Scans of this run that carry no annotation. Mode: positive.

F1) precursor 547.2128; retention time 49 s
strong (>30%): 188.071
medium (5-30%): 146.060 189.074 205.098
weak (<5%): 132.080 159.091 365.092 547.205

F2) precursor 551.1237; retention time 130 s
strong (>30%): 163.039 195.088
medium (5-30%): 135.043 145.030 164.043 255.019 273.021 374.080 393.046 411.059 429.071 430.075
weak (<5%): 196.090 249.025 323.047 405.073

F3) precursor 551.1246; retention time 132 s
strong (>30%): 163.039 195.087
medium (5-30%): 164.041 196.092 231.020 273.026 374.077 387.062 393.052 405.071 411.064 429.073 447.084
weak (<5%): 377.091 412.069

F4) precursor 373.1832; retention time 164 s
strong (>30%): 373.183
medium (5-30%): 105.036 203.053 209.046 371.171
weak (<5%): 145.032 177.054 179.072 193.122 195.070

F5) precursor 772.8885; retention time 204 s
strong (>30%): 415.183 514.250 613.319 772.889
medium (5-30%): 129.103 169.133 177.053 185.092 197.129 203.105 268.130 289.069 326.172 330.169 385.146 397.172 416.177 427.222 451.121 486.247 506.249 515.249 555.315 585.324 607.294 614.324 723.350 723.852

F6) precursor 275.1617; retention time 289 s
strong (>30%): 147.043 161.059 189.054
medium (5-30%): 105.071 115.053 119.048 123.044 133.064 143.048 148.047 151.099 152.104 171.043 190.059 217.120 275.164
weak (<5%): 232.133

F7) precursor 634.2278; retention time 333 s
strong (>30%): 121.029 291.102 323.127
medium (5-30%): 137.057 263.105 292.106 308.101 324.132 341.141 461.160
weak (<5%): 122.032 147.043 217.077 231.073 259.079 291.067 342.141 366.112

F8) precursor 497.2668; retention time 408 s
strong (>30%): 337.276 457.234 473.198
medium (5-30%): 145.998 195.003 314.271 338.279 439.221 458.233 474.206
weak (<5%): 101.023 107.085 120.964 154.946 184.070 239.239 337.208 377.260

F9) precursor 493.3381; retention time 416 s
strong (>30%): 184.074
medium (5-30%): 239.237 313.274 314.278
weak (<5%): 86.097 95.086 109.101 123.116 125.000 137.133 185.077 221.228 240.240 257.245 331.283

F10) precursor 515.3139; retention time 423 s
strong (>30%): 459.248
medium (5-30%): 104.107 146.982 184.073 313.273 460.254
weak (<5%): 86.097 105.109 198.967 313.211 314.273 415.227 473.195 478.329 485.777

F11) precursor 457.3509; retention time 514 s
strong (>30%): 457.352
medium (5-30%): 412.287
weak (<5%): 135.044 339.195 410.272 413.290

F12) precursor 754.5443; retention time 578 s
strong (>30%): 754.544
weak (<5%): 184.074 500.322

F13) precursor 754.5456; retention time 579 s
strong (>30%): 754.544
weak (<5%): 184.072 482.307 500.321 751.495 752.459 752.505

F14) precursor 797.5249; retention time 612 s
strong (>30%): 797.521
medium (5-30%): 184.073 519.290 520.290
weak (<5%): 147.113 521.302

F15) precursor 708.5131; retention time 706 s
strong (>30%): 495.266 551.328 552.333 607.393 608.397 663.455 664.460
medium (5-30%): 439.208 496.268 609.399 664.397 665.465
weak (<5%): 553.339

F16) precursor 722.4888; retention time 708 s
strong (>30%): 495.267 551.330 552.332 607.392 608.394 663.455 664.459 685.437
medium (5-30%): 439.202 496.268 553.327 609.396 665.462 686.444
weak (<5%): 383.150 440.204 497.272 551.250

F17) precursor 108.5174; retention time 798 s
strong (>30%): 57.937 72.938 90.947 97.010 99.947
medium (5-30%): 87.002 96.008 100.942 102.954 106.013

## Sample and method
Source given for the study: food metagenome
Instrument: maXis
This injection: method: C18 RP-UHPLC, Bruker maXis Impact Q-TOF, positive mode LC-MS/MS; extract: ethanol; material: food and beverage
Title: Global Foodomics dataset 3500
